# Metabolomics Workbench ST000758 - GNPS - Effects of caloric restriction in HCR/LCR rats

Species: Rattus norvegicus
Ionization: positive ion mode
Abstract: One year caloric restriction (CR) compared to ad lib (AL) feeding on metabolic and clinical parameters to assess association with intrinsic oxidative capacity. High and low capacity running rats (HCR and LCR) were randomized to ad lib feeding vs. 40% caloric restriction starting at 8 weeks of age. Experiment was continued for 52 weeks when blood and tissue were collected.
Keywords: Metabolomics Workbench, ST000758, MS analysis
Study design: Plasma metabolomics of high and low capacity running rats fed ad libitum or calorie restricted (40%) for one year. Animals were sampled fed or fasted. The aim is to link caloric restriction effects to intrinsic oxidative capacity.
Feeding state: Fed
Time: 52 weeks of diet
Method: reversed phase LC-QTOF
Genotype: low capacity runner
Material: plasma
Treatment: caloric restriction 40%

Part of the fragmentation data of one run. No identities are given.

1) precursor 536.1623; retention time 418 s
147.066 65
149.044 43
221.084 62
223.062 33
265.020 20
281.051 620
299.060 120
326.964 119
341.018 77
359.028 20
415.034 194
503.108 274
519.140 227
536.163 999

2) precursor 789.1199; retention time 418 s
125.000 39
184.074 999
185.076 295
186.078 133
774.599 45
786.599 55

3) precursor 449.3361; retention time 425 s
59.064 999
449.337 985

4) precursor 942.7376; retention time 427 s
264.269 68
277.218 33
516.516 36
534.522 597
552.534 310
597.488 62
613.479 184
615.497 29
625.447 32
627.461 161
629.475 99
785.584 60
807.614 60
825.624 90
889.690 347
907.698 519
925.705 70
942.733 999

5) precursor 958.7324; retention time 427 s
293.211 43
367.253 11
369.350 16
413.260 15
414.264 17
549.480 12
567.434 12
568.448 17
575.498 11
631.492 156
641.446 15
659.450 97
887.674 34
891.685 11
905.678 82
923.690 196
941.702 41
958.725 999

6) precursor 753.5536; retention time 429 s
161.132 42
331.189 65
332.192 38
349.200 106
350.203 72
364.259 43
367.204 109
368.217 60
368.341 45
369.351 814
370.354 999
389.305 91
390.308 112
612.535 58
700.535 182
718.546 190
735.566 42
736.557 147

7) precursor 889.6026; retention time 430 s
163.112 51
219.175 479
307.118 38
362.170 83
363.178 56
524.276 84
525.281 52
564.341 66
580.337 46
581.345 82
686.378 216
687.380 33
742.442 164
743.450 199
782.511 30
798.500 66
799.512 999
889.600 901

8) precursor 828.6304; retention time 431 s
184.075 108
185.075 22
347.182 11
369.350 53
492.330 11
579.533 11
585.550 13
599.500 12
768.600 160
768.627 76
770.606 38
772.588 55
793.592 15
810.583 25
810.604 14
811.636 25
812.616 10
828.639 999

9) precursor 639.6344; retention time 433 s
88.113 327
264.268 77
280.115 21
282.281 26
369.354 56
370.355 89
509.283 19
510.177 34
510.289 25
516.516 32
534.519 202
552.537 70
566.241 17
566.258 40
622.309 239
622.335 22
622.408 114
639.636 999

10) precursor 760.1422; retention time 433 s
125.000 32
184.074 999
185.076 44

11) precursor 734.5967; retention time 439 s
147.116 34
161.133 35
184.073 644
243.210 35
331.190 111
348.215 33
349.201 84
366.225 41
367.336 48
369.351 999
370.356 88
383.329 73
573.486 84
579.533 143
699.528 114
716.557 132
717.541 314

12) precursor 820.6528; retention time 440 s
184.073 209
760.506 42
762.596 999

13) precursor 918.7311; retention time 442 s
277.217 53
293.213 42
507.406 22
545.383 37
573.487 78
589.480 172
605.477 149
609.460 22
627.457 254
759.571 32
761.588 56
783.613 86
801.626 78
847.677 24
865.693 338
883.696 537
901.708 39
918.733 999

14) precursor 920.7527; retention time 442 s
575.503 49
589.475 64
591.497 70
605.471 49
607.474 34
611.479 43
628.462 44
629.474 130
727.586 75
745.599 36
767.616 94
785.617 53
849.689 68
860.568 49
867.702 282
885.708 346
903.687 33
920.745 999

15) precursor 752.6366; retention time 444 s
349.201 69
361.273 53
367.212 62
369.352 999
392.292 31
573.488 55
717.546 110
735.554 84

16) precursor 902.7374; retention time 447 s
369.348 40
593.458 37
595.467 51
814.611 37
815.631 428
849.693 999
867.704 160
885.694 31

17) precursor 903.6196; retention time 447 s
217.157 53
219.174 446
346.175 56
362.168 77
363.176 45
524.269 54
564.344 134
581.348 55
632.330 87
686.372 73
742.440 85
743.449 211
782.505 53
799.510 778
816.639 180
850.697 738
868.707 73
903.623 999

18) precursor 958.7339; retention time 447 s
183.102 25
369.352 140
391.283 20
549.488 17
551.445 50
568.470 60
573.482 16
575.501 80
631.495 40
641.436 18
659.452 29
785.588 12
905.681 76
909.715 14
923.701 134
941.692 31
941.731 12
958.732 999

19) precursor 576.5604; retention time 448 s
89.060 104
133.085 169
151.099 53
177.111 85
195.122 999
206.085 58
207.099 102
208.100 31
363.307 51
370.360 31
377.319 156
432.347 44
531.437 99
574.704 103

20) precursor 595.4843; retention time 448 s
59.064 210
135.115 7
226.143 18
369.352 174
370.351 45
518.470 60
595.485 999

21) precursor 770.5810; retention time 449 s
161.132 25
349.189 49
367.208 25
367.336 25
369.350 820
370.354 46
371.359 25
383.367 28
565.468 25
577.517 67
735.542 120
735.587 26
752.600 27
753.551 87
770.587 999

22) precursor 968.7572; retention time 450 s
277.217 76
293.213 63
575.501 477
589.475 67
599.494 90
601.513 110
605.484 99
615.483 127
631.490 130
637.487 69
659.459 74
677.473 174
729.549 69
897.694 299
915.702 965
933.710 999
950.727 110
951.710 273

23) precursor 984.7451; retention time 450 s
575.501 120
577.518 17
599.507 23
599.535 7
601.518 43
651.469 10
667.456 10
669.465 20
675.462 11
693.475 17
695.480 11
913.682 22
913.702 7
931.695 111
949.711 114
967.706 18
967.741 12
984.747 999

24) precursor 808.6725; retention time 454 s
88.113 147
184.074 142
262.252 135
264.269 111
369.353 72
535.392 81
551.508 58
577.512 110
601.519 67
603.531 73
610.592 136
625.506 215
628.601 443
646.617 69
749.499 169
773.609 90
773.640 58
790.651 999

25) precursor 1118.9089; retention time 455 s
183.102 276
369.350 803
549.663 60
551.445 465
568.471 392
568.551 33
728.582 146
1082.772 68
1118.902 999

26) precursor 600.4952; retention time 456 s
135.113 48
147.117 41
203.178 42
369.350 999
383.313 61
415.270 34
583.476 76

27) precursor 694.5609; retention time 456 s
263.232 24
337.275 19
369.353 123
383.330 90
397.292 130
421.294 191
423.308 24
439.205 26
495.265 80
549.491 35
551.320 31
575.502 423
579.533 454
607.399 18
659.516 37
659.539 18
677.538 86
694.559 999

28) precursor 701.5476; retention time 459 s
315.198 21
319.224 23
333.207 43
369.350 186
383.330 652
683.543 47
701.544 999

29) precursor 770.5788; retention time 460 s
259.243 27
264.268 33
349.182 28
367.192 85
369.352 869
370.357 47
371.357 27
572.582 30
590.588 52
717.540 52
717.595 46
735.539 125
752.640 105
753.550 115
770.580 999

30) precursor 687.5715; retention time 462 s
219.211 35
259.243 33
301.217 94
319.225 58
367.337 30
369.351 999
383.328 83
652.546 56
669.561 309
670.545 34
687.566 680
